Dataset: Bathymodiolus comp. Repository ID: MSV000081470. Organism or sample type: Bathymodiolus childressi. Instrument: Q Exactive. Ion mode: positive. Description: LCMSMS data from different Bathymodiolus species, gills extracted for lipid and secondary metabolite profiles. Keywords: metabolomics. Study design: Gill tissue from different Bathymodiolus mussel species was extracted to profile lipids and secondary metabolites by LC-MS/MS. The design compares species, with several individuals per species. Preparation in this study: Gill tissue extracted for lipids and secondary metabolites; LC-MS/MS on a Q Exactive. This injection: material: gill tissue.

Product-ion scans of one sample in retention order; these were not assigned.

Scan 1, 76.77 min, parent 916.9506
80.948 24
90.977 73
158.964 52
216.923 24
226.951 100
319.834 23
337.845 20
351.859 21
381.871 43
395.887 91
409.902 79
440.793 17
454.809 24
512.849 25

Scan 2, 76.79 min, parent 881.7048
80.948 3
90.977 10
158.964 6
198.975 1
216.924 4
218.921 1
226.952 8
350.988 1
605.812 1
617.361 1
687.479 6
688.751 1
763.449 1
881.706 100

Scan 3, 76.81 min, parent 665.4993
67.009 5
80.948 5
90.977 15
130.003 21
148.013 100
158.964 11
198.957 13
216.923 7
226.951 14
540.476 60
541.478 7
548.679 10
558.485 82
559.489 13

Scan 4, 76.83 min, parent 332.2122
98.985 3
131.987 1
268.263 3
269.267 9
270.270 30
271.273 3
272.221 1
322.903 2
332.212 100

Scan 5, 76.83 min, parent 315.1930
62.982 4
84.081 6
102.949 7
144.995 5
163.006 8
240.232 6
254.212 100
254.248 53
255.158 6
255.214 7
268.262 5
269.267 37
270.243 9
270.271 5

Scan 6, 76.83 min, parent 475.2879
77.969 14
80.949 30
90.977 77
107.049 45
158.964 11
261.887 14
294.995 12
304.941 13
313.198 14
322.951 64
323.923 25
339.157 92
375.198 12
429.282 100

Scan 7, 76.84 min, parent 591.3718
62.982 1
80.948 4
82.945 2
90.977 14
158.965 4
164.920 1
216.923 6
226.953 6
237.262 1
243.825 1
419.843 1
429.284 1
545.366 4
591.377 100

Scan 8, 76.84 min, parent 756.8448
77.969 6
80.948 33
90.977 100
158.964 52
184.073 46
198.957 7
198.974 11
216.922 51
218.921 11
226.952 85
454.723 7
504.327 6
688.483 68
689.489 10

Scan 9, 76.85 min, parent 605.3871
80.949 6
90.977 8
128.953 1
158.964 5
198.957 1
206.894 2
216.923 10
226.951 4
236.113 1
237.096 1
405.873 1
483.421 1
605.388 100

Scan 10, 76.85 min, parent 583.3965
80.948 10
90.977 24
107.967 2
158.964 19
164.921 3
216.923 3
226.952 21
243.942 4
294.958 2
364.215 2
437.920 2
515.263 17
516.270 2
583.396 100

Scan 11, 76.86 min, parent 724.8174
90.977 58
158.964 33
226.951 28
454.722 61
468.739 100
482.754 99
484.732 28
502.745 20
504.781 33
549.811 20
556.717 21
562.694 30
576.706 40
590.725 26

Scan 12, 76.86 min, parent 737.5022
80.949 4
86.097 2
90.977 18
95.086 1
120.967 2
146.982 2
158.964 10
198.958 1
198.975 6
216.922 8
226.952 8
560.707 2
586.835 1
737.503 100

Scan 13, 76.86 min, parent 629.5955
80.948 19
90.977 56
158.964 28
216.922 17
218.921 3
226.952 30
230.939 5
240.232 85
268.264 100
269.267 9
301.142 17
301.285 26
329.316 32
545.679 3

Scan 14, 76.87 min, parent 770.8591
90.977 30
158.964 22
184.073 12
216.923 14
226.952 81
307.135 20
443.126 10
468.738 39
481.760 13
482.754 100
496.770 76
498.747 14
516.759 12
572.821 14

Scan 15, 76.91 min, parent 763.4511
90.977 11
158.964 10
176.993 5
198.974 100
199.978 5
216.923 5
216.985 11
218.920 9
226.952 20
299.197 6
435.189 7
487.243 7
509.228 6
763.444 28

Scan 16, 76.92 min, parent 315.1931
62.982 6
84.081 5
102.948 7
144.995 5
163.006 6
240.233 6
254.212 100
254.248 50
255.157 5
255.215 7
269.267 39
270.243 8
270.271 5
308.807 6

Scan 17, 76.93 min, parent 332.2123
80.948 1
85.946 1
98.985 3
131.987 1
132.959 1
268.263 3
269.267 8
270.270 27
271.273 3
322.902 2
332.212 100

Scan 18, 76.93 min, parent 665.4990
62.983 5
80.948 6
90.977 19
130.003 20
148.013 100
158.964 12
198.957 16
216.923 9
226.951 18
540.475 59
541.478 11
548.676 11
558.486 74
559.490 13

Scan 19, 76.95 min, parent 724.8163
90.977 47
158.964 23
226.951 30
454.722 49
468.738 100
482.754 82
484.733 20
504.779 29
542.701 20
556.719 19
562.693 30
576.706 35
578.681 19
590.725 23

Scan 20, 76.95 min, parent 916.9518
80.948 20
90.977 55
158.964 38
198.975 19
216.922 29
226.951 79
319.834 25
337.843 14
381.870 43
395.887 100
409.902 62
454.808 15
456.789 15
498.837 18

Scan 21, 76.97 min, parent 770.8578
90.977 26
158.964 21
184.073 15
216.923 14
226.952 67
307.135 15
468.738 39
482.754 100
495.773 10
496.770 68
498.750 14
516.760 13
558.808 11
572.822 16

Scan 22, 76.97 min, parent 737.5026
62.983 1
80.949 5
82.946 2
90.977 14
123.150 1
158.964 9
195.005 1
198.958 1
198.975 4
216.924 4
226.952 10
439.912 1
524.456 1
737.504 100

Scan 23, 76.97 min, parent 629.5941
59.050 2
80.948 14
90.977 49
158.964 27
216.922 11
218.921 2
226.952 25
240.232 91
241.236 7
268.263 100
269.268 7
301.141 14
301.285 33
329.316 25

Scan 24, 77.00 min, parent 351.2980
139.015 8
196.974 3
272.982 5
274.979 11
290.245 100
291.249 6
292.261 5
336.273 5
351.298 12

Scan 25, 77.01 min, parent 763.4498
90.977 10
146.982 4
158.964 8
176.993 4
198.974 100
216.923 4
216.985 10
218.920 9
226.952 18
299.196 5
435.188 7
487.244 7
509.227 6
763.446 25

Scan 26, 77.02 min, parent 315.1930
62.982 6
84.081 5
102.948 7
144.995 5
163.006 8
240.233 4
254.212 100
254.248 56
255.156 6
255.214 8
268.263 5
269.267 40
270.244 9
308.809 5

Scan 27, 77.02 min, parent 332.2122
80.948 1
98.985 3
103.956 1
119.951 1
131.988 1
132.959 1
144.959 1
240.268 1
268.263 3
269.267 9
270.270 27
271.272 3
322.902 1
332.212 100

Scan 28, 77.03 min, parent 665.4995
80.949 7
90.977 19
130.003 21
148.013 100
158.964 11
198.957 11
216.924 6
226.951 11
540.475 56
541.480 9
548.675 10
558.486 76
559.488 12
562.688 6

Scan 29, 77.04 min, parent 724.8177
90.977 43
158.964 20
226.952 27
454.723 54
468.738 100
482.754 90
484.732 21
504.778 31
519.762 21
556.717 27
560.680 18
562.690 25
576.707 33
590.719 24

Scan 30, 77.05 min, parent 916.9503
66.930 44
80.948 23
90.977 80
158.964 52
216.923 39
226.951 94
337.845 21
351.861 21
364.867 19
381.870 49
395.885 100
409.902 96
454.810 22
512.850 18
